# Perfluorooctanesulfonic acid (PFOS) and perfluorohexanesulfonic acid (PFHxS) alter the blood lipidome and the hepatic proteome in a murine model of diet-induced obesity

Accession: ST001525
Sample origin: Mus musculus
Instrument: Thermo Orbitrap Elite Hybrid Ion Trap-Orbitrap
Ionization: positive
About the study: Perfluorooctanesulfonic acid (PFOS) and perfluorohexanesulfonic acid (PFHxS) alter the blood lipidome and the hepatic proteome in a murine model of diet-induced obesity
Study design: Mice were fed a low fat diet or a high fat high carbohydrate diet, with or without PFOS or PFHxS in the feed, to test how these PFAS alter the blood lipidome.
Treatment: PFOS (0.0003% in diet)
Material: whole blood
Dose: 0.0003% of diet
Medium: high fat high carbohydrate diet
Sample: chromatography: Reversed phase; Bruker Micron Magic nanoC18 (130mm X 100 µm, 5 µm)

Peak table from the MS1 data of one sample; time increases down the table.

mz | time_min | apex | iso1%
354.767 | 43.05 | 1.1e3 | -
355.588 | 43.05 | 7.6e2 | -
355.456 | 43.09 | 1.4e3 | -
355.421 | 43.09 | 1.2e3 | -
355.785 | 43.09 | 7.1e2 | -
413.324 | 43.13 | 1.4e3 | -
355.565 | 43.13 | 1.3e3 | -
354.653 | 43.13 | 1.0e3 | -
355.618 | 43.13 | 8.7e2 | -
713.109 | 43.13 | 7.0e2 | -
435.086 | 43.13 | 6.9e2 | -
354.721 | 43.18 | 9.1e2 | -
355.663 | 43.18 | 7.6e2 | -
709.147 | 43.21 | 1.2e4 | 53
469.081 | 43.23 | 1.0e4 | 25
354.776 | 43.23 | 1.4e3 | -
895.227 | 43.27 | 8.4e2 | -
483.132 | 43.30 | 3.2e3 | 36
354.614 | 43.30 | 1.1e3 | -
531.101 | 43.30 | 8.4e2 | -
429.438 | 43.30 | 8.2e2 | -
419.031 | 43.32 | 5.8e3 | -
399.006 | 43.32 | 5.1e3 | 25
420.993 | 43.32 | 3.0e3 | -
1095.256 | 43.32 | 2.5e3 | -
593.596 | 43.32 | 2.2e3 | 61
404.979 | 43.32 | 2.1e3 | -
397.117 | 43.32 | 2.0e3 | -
355.482 | 43.32 | 1.7e3 | -
639.071 | 43.32 | 1.5e3 | 61
478.997 | 43.32 | 1.3e3 | -
801.160 | 43.32 | 1.3e3 | -
355.360 | 43.32 | 1.2e3 | -
443.068 | 43.32 | 1.1e3 | -
788.616 | 43.32 | 1.1e3 | -
569.401 | 43.32 | 1.0e3 | -
355.348 | 43.32 | 1.0e3 | -
566.569 | 43.32 | 1.0e3 | -
355.455 | 43.32 | 1.0e3 | -
684.006 | 43.32 | 9.8e2 | -
384.986 | 43.32 | 9.7e2 | -
442.011 | 43.32 | 9.7e2 | -
787.109 | 43.32 | 9.2e2 | -
525.374 | 43.32 | 8.8e2 | -
411.133 | 43.32 | 8.6e2 | -
354.754 | 43.32 | 8.6e2 | -
517.049 | 43.32 | 8.5e2 | -
1170.275 | 43.32 | 8.5e2 | -
355.579 | 43.32 | 8.4e2 | -
354.569 | 43.32 | 7.5e2 | -
657.453 | 43.32 | 7.1e2 | -
1025.216 | 43.32 | 7.0e2 | -
354.813 | 43.37 | 1.5e3 | -
354.779 | 43.37 | 9.2e2 | -
367.336 | 43.37 | 8.5e2 | -
409.115 | 43.42 | 2.3e3 | -
802.161 | 43.42 | 1.1e3 | -
617.117 | 43.42 | 7.5e2 | -
353.268 | 43.48 | 2.1e3 | -
354.337 | 43.48 | 1.1e3 | -
354.575 | 43.48 | 8.7e2 | -
603.156 | 43.52 | 1.6e3 | 47
768.153 | 43.52 | 1.5e3 | -
355.339 | 43.52 | 1.2e3 | -
420.031 | 43.52 | 1.1e3 | -
567.068 | 43.52 | 1.0e3 | -
753.173 | 43.52 | 9.0e2 | -
355.404 | 43.52 | 7.8e2 | -
355.415 | 43.60 | 2.2e3 | -
354.730 | 43.60 | 1.6e3 | -
355.521 | 43.60 | 1.3e3 | -
354.625 | 43.60 | 1.3e3 | -
370.355 | 43.60 | 1.2e3 | -
539.541 | 43.60 | 1.0e3 | -
429.548 | 43.60 | 1.0e3 | -
641.633 | 43.60 | 8.7e2 | -
469.117 | 43.60 | 8.1e2 | -
411.096 | 43.60 | 7.7e2 | -
385.235 | 43.66 | 2.2e3 | -
527.157 | 43.66 | 2.2e3 | -
354.620 | 43.66 | 1.6e3 | -
428.488 | 43.66 | 7.7e2 | -
429.694 | 43.66 | 7.5e2 | -
354.591 | 43.70 | 1.1e3 | -
355.554 | 43.70 | 9.3e2 | -
677.175 | 43.70 | 8.9e2 | -
757.025 | 43.70 | 7.4e2 | -
428.453 | 43.70 | 7.1e2 | -
355.527 | 43.74 | 1.3e3 | -
354.595 | 43.74 | 1.3e3 | -
699.057 | 43.74 | 9.3e2 | -
355.558 | 43.74 | 7.8e2 | -
354.193 | 43.79 | 2.2e3 | -
453.141 | 43.79 | 1.7e3 | -
683.006 | 43.79 | 1.5e3 | -
355.488 | 43.79 | 1.3e3 | -
354.545 | 43.79 | 1.3e3 | -
355.410 | 43.79 | 1.1e3 | -
355.426 | 43.79 | 9.5e2 | -
428.393 | 43.79 | 8.4e2 | -
